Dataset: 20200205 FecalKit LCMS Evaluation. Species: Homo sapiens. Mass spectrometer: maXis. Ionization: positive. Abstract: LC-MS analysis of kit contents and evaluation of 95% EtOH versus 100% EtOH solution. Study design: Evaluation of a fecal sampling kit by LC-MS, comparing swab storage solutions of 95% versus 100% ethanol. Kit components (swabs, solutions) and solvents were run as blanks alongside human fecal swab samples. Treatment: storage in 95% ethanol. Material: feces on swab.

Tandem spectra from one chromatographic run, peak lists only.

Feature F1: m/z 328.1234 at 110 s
328.123 : 100
326.165 : 16
311.138 : 7
311.096 : 7
209.096 : 7
179.098 : 7
139.015 : 8
129.075 : 7
110.999 : 9
84.049 : 16

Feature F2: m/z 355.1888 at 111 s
355.189 : 100
353.132 : 14
229.137 : 5
226.055 : 5
221.085 : 5
220.087 : 5
211.094 : 6
210.110 : 5
159.088 : 4
136.052 : 7

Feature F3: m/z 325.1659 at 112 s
325.165 : 100
323.146 : 5
306.098 : 2
225.109 : 4
209.098 : 2
208.098 : 8
207.096 : 34
189.084 : 3
166.035 : 2
86.068 : 3

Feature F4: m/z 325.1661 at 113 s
325.166 : 100
323.183 : 1
323.141 : 2
225.105 : 3
208.099 : 2
207.094 : 22
189.084 : 4
188.050 : 1
107.033 : 1
86.065 : 1

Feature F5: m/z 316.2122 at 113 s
231.062 : 14
227.156 : 13
217.139 : 38
204.044 : 17
199.126 : 67
173.108 : 24
172.133 : 15
171.128 : 100
136.051 : 24
86.065 : 47

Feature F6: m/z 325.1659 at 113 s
325.166 : 100
323.154 : 1
277.102 : 1
225.106 : 2
208.100 : 4
207.096 : 24
189.083 : 2
107.033 : 1
101.031 : 2
86.067 : 1

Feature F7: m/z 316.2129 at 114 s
227.158 : 22
199.126 : 93
173.108 : 86
172.135 : 29
171.127 : 100
159.054 : 20
150.032 : 22
136.052 : 22
86.066 : 62
84.014 : 18

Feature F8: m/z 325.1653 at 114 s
325.166 : 100
323.152 : 1
225.107 : 2
208.097 : 5
207.095 : 31
190.088 : 2
189.083 : 5
184.026 : 2
86.065 : 2
84.050 : 2

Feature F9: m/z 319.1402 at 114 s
319.141 : 100
317.129 : 8
284.099 : 22
277.117 : 71
259.106 : 27
231.061 : 20
201.104 : 9
187.090 : 8
173.109 : 12
159.089 : 8

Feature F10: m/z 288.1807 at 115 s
241.065 : 9
229.131 : 11
157.076 : 79
136.049 : 13
132.074 : 33
131.022 : 9
129.077 : 100
126.012 : 11
116.045 : 9
86.065 : 19

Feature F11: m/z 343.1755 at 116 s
343.178 : 100
327.193 : 5
327.115 : 4
324.133 : 3
214.104 : 13
210.063 : 4
186.104 : 17
126.066 : 4
86.066 : 3
84.050 : 7

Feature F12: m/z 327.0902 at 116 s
327.092 : 100
325.166 : 90
211.125 : 10
207.096 : 45
184.117 : 18
184.024 : 74
182.068 : 11
136.052 : 13
116.044 : 53
86.067 : 16

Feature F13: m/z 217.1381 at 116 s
217.139 : 100
199.133 : 15
185.103 : 11
176.986 : 13
171.137 : 20
146.099 : 40
143.096 : 26
142.042 : 17
130.038 : 13
129.078 : 15

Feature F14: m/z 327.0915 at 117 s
327.091 : 100
325.162 : 18
185.032 : 8
184.024 : 27
156.025 : 11
140.048 : 11
129.075 : 7
116.045 : 15
86.066 : 12
84.053 : 12

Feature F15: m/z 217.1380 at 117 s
217.138 : 100
198.006 : 6
190.185 : 5
188.058 : 4
176.984 : 5
171.128 : 6
146.094 : 5
136.054 : 6
118.061 : 12
84.928 : 6

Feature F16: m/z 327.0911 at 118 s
327.090 : 100
325.162 : 30
185.146 : 10
184.025 : 30
168.026 : 12
156.025 : 12
137.003 : 12
120.057 : 18
116.044 : 33
86.066 : 21

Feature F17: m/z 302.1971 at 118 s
273.151 : 17
272.163 : 16
203.101 : 23
189.051 : 17
186.114 : 25
185.113 : 52
157.112 : 100
129.079 : 29
90.027 : 19
86.065 : 23

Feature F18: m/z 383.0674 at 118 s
383.066 : 100
381.203 : 7
381.155 : 10
324.122 : 11
222.097 : 5
195.075 : 6
173.109 : 18
138.067 : 6
127.017 : 6
110.044 : 7

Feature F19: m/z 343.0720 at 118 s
325.062 : 31
283.047 : 100
239.054 : 18
237.037 : 21
215.119 : 19
163.020 : 27
147.020 : 16
136.999 : 58
116.042 : 25
84.053 : 21

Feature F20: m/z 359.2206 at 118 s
359.220 : 45
341.210 : 64
325.062 : 91
283.047 : 100
265.034 : 43
255.051 : 48
163.018 : 64
137.000 : 54
132.077 : 52
86.066 : 53

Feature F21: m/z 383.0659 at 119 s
383.068 : 100
381.191 : 22
381.152 : 17
364.138 : 15
324.126 : 20
251.141 : 24
201.108 : 23
182.061 : 19
116.046 : 20
86.064 : 19

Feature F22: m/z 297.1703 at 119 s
297.170 : 100
295.153 : 23
197.111 : 11
195.095 : 9
183.067 : 4
182.061 : 4
165.045 : 3
110.042 : 3
86.067 : 29
84.052 : 5

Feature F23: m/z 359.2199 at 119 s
342.202 : 49
341.210 : 80
325.061 : 78
283.046 : 49
237.039 : 43
197.110 : 60
196.124 : 45
163.018 : 71
147.021 : 42
118.061 : 100

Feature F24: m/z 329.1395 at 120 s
329.143 : 14
327.183 : 14
210.094 : 21
182.098 : 7
182.062 : 8
165.036 : 5
121.059 : 7
120.055 : 100
116.044 : 14
86.067 : 6

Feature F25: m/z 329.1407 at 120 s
329.142 : 20
327.181 : 9
327.140 : 7
210.097 : 12
182.099 : 7
182.062 : 11
121.059 : 8
120.056 : 100
116.044 : 8
86.066 : 11

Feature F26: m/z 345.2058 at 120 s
241.148 : 50
228.119 : 38
214.104 : 78
201.105 : 41
200.120 : 64
186.104 : 100
155.095 : 50
141.078 : 56
110.045 : 30
86.065 : 55

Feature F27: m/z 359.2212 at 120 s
359.220 : 64
357.141 : 45
342.197 : 43
341.211 : 93
283.047 : 86
242.139 : 44
196.124 : 46
137.000 : 58
118.060 : 100
86.065 : 45

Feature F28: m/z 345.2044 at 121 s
345.201 : 19
328.176 : 25
231.156 : 23
228.118 : 89
214.102 : 100
200.120 : 96
186.106 : 90
183.092 : 28
169.075 : 20
86.066 : 35

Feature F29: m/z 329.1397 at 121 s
329.141 : 20
327.183 : 13
327.142 : 19
213.143 : 9
210.092 : 8
196.114 : 7
187.125 : 9
165.037 : 11
120.056 : 100
110.045 : 7

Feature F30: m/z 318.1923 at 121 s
316.198 : 33
316.106 : 11
201.106 : 31
199.160 : 16
187.087 : 46
173.108 : 42
159.091 : 100
102.064 : 16
87.070 : 10
86.067 : 19
